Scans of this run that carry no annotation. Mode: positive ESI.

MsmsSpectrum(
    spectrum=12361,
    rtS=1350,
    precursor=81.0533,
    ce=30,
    peaks={
    81.053: 100,
    79.054: 2,
    79.018: 2,
    56.965: 59,
    54.034: 12
}
)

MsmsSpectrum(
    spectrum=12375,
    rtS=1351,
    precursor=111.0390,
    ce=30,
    peaks={
    97.010: 14,
    88.005: 100,
    78.999: 22
}
)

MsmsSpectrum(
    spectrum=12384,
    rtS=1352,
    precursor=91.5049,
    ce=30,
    peaks={
    89.002: 100,
    88.004: 5,
    79.997: 20,
    59.930: 12,
    52.019: 40
}
)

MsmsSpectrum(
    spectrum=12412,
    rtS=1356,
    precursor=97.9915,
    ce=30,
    peaks={
    81.070: 100,
    79.055: 17,
    78.083: 9,
    77.999: 19,
    76.908: 9,
    56.965: 52,
    56.942: 15
}
)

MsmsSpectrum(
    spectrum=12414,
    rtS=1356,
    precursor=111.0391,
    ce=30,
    peaks={
    97.010: 17,
    88.005: 100,
    78.999: 22
}
)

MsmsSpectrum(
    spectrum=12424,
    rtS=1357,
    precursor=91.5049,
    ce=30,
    peaks={
    89.002: 100,
    88.004: 5,
    79.997: 19,
    59.931: 11,
    56.965: 3,
    52.019: 44
}
)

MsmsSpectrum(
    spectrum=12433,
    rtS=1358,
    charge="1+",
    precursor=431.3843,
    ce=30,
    peaks={
    254.591: 31,
    232.795: 27,
    207.477: 34,
    197.910: 33,
    144.273: 35,
    107.967: 100,
    105.309: 30
}
)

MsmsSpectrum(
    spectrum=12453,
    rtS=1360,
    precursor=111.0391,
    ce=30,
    peaks={
    97.010: 15,
    88.005: 100,
    78.999: 20
}
)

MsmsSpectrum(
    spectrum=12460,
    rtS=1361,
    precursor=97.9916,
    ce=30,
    peaks={
    81.070: 100,
    79.054: 13,
    56.965: 42,
    56.050: 11
}
)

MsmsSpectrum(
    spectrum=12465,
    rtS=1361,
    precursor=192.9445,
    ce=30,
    peaks={
    175.148: 9,
    151.950: 5,
    137.096: 14,
    107.967: 100
}
)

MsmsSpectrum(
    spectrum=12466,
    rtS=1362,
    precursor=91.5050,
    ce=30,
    peaks={
    89.002: 100,
    88.004: 5,
    79.997: 15,
    79.102: 3,
    65.026: 4,
    59.930: 10,
    52.019: 50
}
)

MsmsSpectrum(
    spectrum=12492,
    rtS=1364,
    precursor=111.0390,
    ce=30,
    peaks={
    97.010: 11,
    88.005: 100,
    78.999: 18
}
)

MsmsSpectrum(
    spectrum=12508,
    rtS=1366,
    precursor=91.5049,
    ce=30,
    peaks={
    89.002: 100,
    79.997: 24,
    66.943: 4,
    59.931: 12,
    52.019: 49
}
)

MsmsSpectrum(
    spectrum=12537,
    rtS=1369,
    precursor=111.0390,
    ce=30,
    peaks={
    97.010: 13,
    88.005: 100,
    78.999: 20
}
)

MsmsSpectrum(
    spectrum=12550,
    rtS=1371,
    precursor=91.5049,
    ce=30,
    peaks={
    89.002: 100,
    88.005: 7,
    79.997: 21,
    65.026: 5,
    59.930: 13,
    52.019: 55
}
)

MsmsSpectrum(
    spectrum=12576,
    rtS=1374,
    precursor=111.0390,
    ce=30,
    peaks={
    97.010: 13,
    88.005: 100,
    78.999: 21
}
)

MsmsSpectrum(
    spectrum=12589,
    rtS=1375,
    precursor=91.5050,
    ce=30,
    peaks={
    89.002: 100,
    79.997: 24,
    59.930: 14,
    52.019: 76
}
)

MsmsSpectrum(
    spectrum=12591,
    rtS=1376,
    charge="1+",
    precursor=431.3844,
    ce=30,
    peaks={
    193.158: 35,
    133.101: 31,
    109.072: 30,
    107.967: 100,
    95.086: 56,
    90.977: 47,
    81.071: 69,
    71.905: 29
}
)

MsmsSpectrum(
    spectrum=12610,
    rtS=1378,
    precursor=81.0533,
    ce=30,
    peaks={
    81.053: 100,
    79.055: 2,
    79.018: 3,
    70.013: 2,
    56.965: 62,
    54.034: 12
}
)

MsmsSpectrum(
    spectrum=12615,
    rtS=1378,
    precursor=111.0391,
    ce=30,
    peaks={
    97.010: 14,
    88.005: 100,
    78.999: 22
}
)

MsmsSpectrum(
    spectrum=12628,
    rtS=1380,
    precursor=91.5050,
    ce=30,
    peaks={
    89.002: 100,
    88.005: 6,
    79.997: 16,
    65.026: 5,
    59.931: 11,
    52.019: 55
}
)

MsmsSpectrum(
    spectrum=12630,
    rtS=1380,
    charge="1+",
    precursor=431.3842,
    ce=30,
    peaks={
    385.275: 27,
    228.196: 40,
    208.250: 69,
    208.228: 60,
    199.782: 27,
    193.161: 31,
    163.148: 35,
    161.106: 27,
    107.967: 100,
    95.086: 30,
    90.977: 30,
    81.070: 40
}
)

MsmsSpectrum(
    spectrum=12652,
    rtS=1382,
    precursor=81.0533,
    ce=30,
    peaks={
    81.053: 100,
    79.055: 3,
    79.018: 3,
    70.013: 3,
    56.965: 54,
    54.034: 14
}
)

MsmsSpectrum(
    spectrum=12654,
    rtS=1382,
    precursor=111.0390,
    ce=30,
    peaks={
    97.010: 14,
    88.005: 100,
    78.999: 22
}
)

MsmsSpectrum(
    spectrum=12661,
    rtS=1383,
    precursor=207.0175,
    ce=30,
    peaks={
    200.186: 16,
    161.100: 27,
    115.964: 100
}
)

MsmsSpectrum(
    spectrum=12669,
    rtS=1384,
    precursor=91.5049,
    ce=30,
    peaks={
    89.002: 100,
    79.997: 17,
    65.026: 4,
    59.930: 9,
    52.938: 4,
    52.019: 54
}
)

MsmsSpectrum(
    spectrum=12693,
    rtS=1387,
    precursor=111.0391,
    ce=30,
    peaks={
    97.010: 13,
    88.005: 100,
    78.999: 21
}
)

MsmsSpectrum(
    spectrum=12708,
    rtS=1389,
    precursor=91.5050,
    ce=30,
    peaks={
    89.945: 4,
    89.002: 100,
    88.005: 7,
    79.997: 15,
    59.930: 12,
    52.021: 7,
    52.019: 48
}
)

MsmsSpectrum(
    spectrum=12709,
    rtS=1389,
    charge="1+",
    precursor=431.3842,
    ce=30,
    peaks={
    107.967: 100,
    73.845: 31,
    68.634: 30,
    67.907: 32,
    56.193: 28
}
)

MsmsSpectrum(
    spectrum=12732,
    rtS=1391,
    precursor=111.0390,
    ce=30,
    peaks={
    97.010: 14,
    88.005: 100,
    78.999: 17
}
)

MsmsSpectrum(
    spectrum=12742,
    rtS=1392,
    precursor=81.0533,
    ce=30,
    peaks={
    81.053: 100,
    79.055: 2,
    79.018: 2,
    70.013: 3,
    56.965: 60,
    54.034: 19,
    53.039: 2
}
)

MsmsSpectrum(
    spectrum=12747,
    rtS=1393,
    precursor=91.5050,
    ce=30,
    peaks={
    89.002: 100,
    79.997: 19,
    65.026: 7,
    59.930: 11,
    52.019: 56
}
)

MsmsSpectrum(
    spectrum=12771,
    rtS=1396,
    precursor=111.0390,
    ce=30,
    peaks={
    97.010: 15,
    88.005: 100,
    78.999: 19
}
)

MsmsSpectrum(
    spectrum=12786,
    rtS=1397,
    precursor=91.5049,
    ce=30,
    peaks={
    89.002: 100,
    88.005: 7,
    79.997: 24,
    65.026: 6,
    59.930: 19,
    52.019: 60
}
)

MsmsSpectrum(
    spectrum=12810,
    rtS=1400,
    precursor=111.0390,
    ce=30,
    peaks={
    97.010: 14,
    88.005: 100,
    78.999: 19
}
)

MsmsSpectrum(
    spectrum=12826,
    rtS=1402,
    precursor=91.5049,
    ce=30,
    peaks={
    89.002: 100,
    79.997: 19,
    65.026: 7,
    59.931: 8,
    52.019: 54
}
)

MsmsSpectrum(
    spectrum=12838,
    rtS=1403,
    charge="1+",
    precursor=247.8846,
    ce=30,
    peaks={
    214.717: 4,
    198.400: 3,
    184.889: 5,
    162.907: 12,
    107.967: 100,
    55.257: 4
}
)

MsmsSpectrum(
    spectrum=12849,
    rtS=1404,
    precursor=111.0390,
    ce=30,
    peaks={
    97.010: 13,
    88.005: 100,
    78.999: 18
}
)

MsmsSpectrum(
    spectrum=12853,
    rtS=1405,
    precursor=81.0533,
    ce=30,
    peaks={
    81.053: 100,
    79.018: 4,
    70.013: 4,
    56.965: 87,
    54.034: 13
}
)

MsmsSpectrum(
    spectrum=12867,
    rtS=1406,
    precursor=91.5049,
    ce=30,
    peaks={
    89.002: 100,
    79.997: 13,
    75.953: 4,
    59.930: 12,
    52.019: 35
}
)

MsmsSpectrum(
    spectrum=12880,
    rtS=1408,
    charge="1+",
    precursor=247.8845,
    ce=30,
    peaks={
    184.889: 6,
    162.907: 15,
    107.967: 100,
    68.894: 5
}
)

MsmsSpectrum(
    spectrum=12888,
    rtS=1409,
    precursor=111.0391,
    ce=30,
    peaks={
    97.010: 16,
    88.005: 100,
    78.999: 20
}
)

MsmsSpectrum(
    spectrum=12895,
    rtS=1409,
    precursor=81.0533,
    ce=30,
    peaks={
    81.053: 100,
    79.018: 4,
    70.013: 5,
    56.965: 95,
    54.034: 12
}
)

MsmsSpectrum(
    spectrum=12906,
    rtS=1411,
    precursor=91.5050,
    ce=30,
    peaks={
    89.002: 100,
    88.004: 7,
    85.115: 4,
    79.997: 17,
    66.961: 3,
    65.026: 3,
    64.940: 3,
    59.930: 12,
    52.019: 48
}
)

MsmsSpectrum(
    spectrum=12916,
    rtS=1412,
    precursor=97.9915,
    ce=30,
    peaks={
    87.005: 12,
    81.071: 100,
    79.055: 12,
    77.999: 9,
    56.965: 68,
    56.943: 12,
    53.024: 7
}
)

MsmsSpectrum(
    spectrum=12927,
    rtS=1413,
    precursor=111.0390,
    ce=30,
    peaks={
    97.010: 15,
    88.005: 100,
    78.999: 20
}
)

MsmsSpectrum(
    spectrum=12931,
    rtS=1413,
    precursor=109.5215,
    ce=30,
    peaks={
    105.003: 31,
    100.024: 16,
    87.005: 100,
    86.993: 35,
    82.014: 19,
    77.999: 90,
    68.982: 20,
    67.935: 18,
    67.054: 26,
    66.099: 11
}
)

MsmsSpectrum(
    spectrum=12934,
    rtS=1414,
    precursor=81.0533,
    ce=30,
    peaks={
    81.053: 92,
    70.013: 6,
    56.965: 100,
    54.034: 13
}
)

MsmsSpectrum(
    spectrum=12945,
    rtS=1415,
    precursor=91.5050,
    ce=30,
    peaks={
    89.002: 100,
    88.005: 4,
    81.027: 3,
    79.997: 13,
    59.930: 11,
    52.019: 46
}
)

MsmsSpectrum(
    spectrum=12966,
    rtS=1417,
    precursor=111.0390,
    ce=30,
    peaks={
    97.010: 15,
    88.005: 100,
    78.999: 21
}
)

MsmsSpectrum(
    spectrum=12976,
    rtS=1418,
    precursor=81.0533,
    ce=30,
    peaks={
    81.053: 85,
    70.013: 4,
    56.965: 100,
    54.034: 8
}
)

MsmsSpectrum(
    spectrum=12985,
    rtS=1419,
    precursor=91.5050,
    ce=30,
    peaks={
    89.002: 100,
    86.942: 6,
    82.894: 5,
    79.997: 26,
    76.934: 6,
    65.026: 8,
    59.930: 13,
    56.965: 7,
    52.019: 62
}
)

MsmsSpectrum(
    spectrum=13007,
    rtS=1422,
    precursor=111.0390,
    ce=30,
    peaks={
    97.010: 12,
    88.005: 100,
    78.999: 19
}
)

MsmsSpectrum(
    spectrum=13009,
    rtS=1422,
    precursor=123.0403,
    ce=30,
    peaks={
    95.049: 100,
    94.988: 44,
    82.014: 81
}
)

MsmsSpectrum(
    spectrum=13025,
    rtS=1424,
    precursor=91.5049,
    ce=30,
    peaks={
    89.002: 100,
    79.997: 19,
    65.026: 8,
    59.930: 13,
    58.933: 4,
    52.019: 57
}
)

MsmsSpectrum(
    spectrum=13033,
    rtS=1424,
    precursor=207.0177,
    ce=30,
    peaks={
    165.992: 39,
    161.101: 20,
    115.964: 100
}
)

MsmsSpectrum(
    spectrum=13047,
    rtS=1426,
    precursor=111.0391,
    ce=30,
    peaks={
    97.010: 11,
    88.005: 100,
    78.999: 20
}
)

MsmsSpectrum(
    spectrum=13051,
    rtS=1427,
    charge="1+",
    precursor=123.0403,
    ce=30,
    peaks={
    123.044: 90,
    100.024: 69,
    95.050: 100,
    82.014: 50
}
)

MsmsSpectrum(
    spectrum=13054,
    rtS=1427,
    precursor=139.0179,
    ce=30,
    peaks={
    115.964: 100,
    96.972: 92
}
)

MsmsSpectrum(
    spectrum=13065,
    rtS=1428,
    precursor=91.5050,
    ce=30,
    peaks={
    89.002: 100,
    88.005: 8,
    86.998: 4,
    79.997: 14,
    76.995: 7,
    65.026: 7,
    59.930: 10,
    52.019: 58
}
)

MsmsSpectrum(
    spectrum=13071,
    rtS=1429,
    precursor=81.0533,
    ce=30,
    peaks={
    81.053: 86,
    79.018: 5,
    70.013: 3,
    56.965: 100,
    54.034: 13
}
)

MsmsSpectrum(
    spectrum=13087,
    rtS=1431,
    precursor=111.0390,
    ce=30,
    peaks={
    97.010: 16,
    88.005: 100,
    78.999: 20
}
)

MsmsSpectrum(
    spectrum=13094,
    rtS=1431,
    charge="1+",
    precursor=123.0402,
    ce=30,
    peaks={
    95.049: 100,
    72.937: 85
}
)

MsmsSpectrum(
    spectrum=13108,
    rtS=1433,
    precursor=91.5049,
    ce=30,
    peaks={
    89.002: 100,
    79.997: 24,
    76.995: 6,
    66.035: 5,
    66.021: 5,
    59.930: 13,
    52.019: 68
}
)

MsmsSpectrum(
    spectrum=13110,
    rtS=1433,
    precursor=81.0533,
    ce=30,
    peaks={
    81.053: 82,
    79.018: 4,
    70.013: 6,
    56.965: 100,
    54.034: 14
}
)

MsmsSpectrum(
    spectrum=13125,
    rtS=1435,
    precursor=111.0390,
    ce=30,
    peaks={
    97.010: 13,
    88.005: 100,
    78.999: 18
}
)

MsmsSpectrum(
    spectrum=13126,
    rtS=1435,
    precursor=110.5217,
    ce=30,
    peaks={
    97.010: 17,
    88.005: 100,
    87.004: 22,
    78.999: 20,
    77.999: 23
}
)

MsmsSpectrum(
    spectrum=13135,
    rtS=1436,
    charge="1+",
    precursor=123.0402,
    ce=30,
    peaks={
    95.049: 89,
    81.070: 100,
    72.937: 63,
    72.082: 54
}
)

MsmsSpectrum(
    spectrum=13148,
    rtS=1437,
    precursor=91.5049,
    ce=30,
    peaks={
    89.002: 100,
    79.997: 18,
    76.995: 6,
    59.930: 9,
    56.965: 5,
    52.019: 53
}
)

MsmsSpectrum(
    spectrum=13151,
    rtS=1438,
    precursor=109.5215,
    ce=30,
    peaks={
    105.003: 7,
    100.025: 9,
    87.005: 100,
    86.993: 15,
    86.007: 7,
    85.007: 4,
    82.015: 6,
    77.999: 97,
    77.001: 7,
    72.937: 4,
    68.994: 5,
    68.982: 7,
    67.935: 13,
    67.054: 8
}
)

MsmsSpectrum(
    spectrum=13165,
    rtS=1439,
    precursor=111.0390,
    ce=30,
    peaks={
    97.010: 14,
    88.005: 100,
    78.999: 20
}
)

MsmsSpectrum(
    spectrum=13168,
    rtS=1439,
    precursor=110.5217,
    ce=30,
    peaks={
    105.003: 4,
    97.010: 17,
    88.005: 100,
    87.004: 22,
    86.993: 4,
    78.999: 15,
    77.999: 25
}
)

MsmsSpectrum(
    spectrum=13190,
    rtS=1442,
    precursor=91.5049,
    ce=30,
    peaks={
    89.002: 100,
    79.997: 23,
    65.026: 7,
    59.930: 10,
    52.019: 67
}
)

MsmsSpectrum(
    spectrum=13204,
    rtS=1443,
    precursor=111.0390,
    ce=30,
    peaks={
    97.010: 14,
    88.005: 100,
    78.999: 20
}
)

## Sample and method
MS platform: Thermo Q Exactive Orbitrap
Study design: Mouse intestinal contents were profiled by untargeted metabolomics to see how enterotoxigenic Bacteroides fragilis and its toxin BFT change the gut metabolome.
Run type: pooled QC
Sample: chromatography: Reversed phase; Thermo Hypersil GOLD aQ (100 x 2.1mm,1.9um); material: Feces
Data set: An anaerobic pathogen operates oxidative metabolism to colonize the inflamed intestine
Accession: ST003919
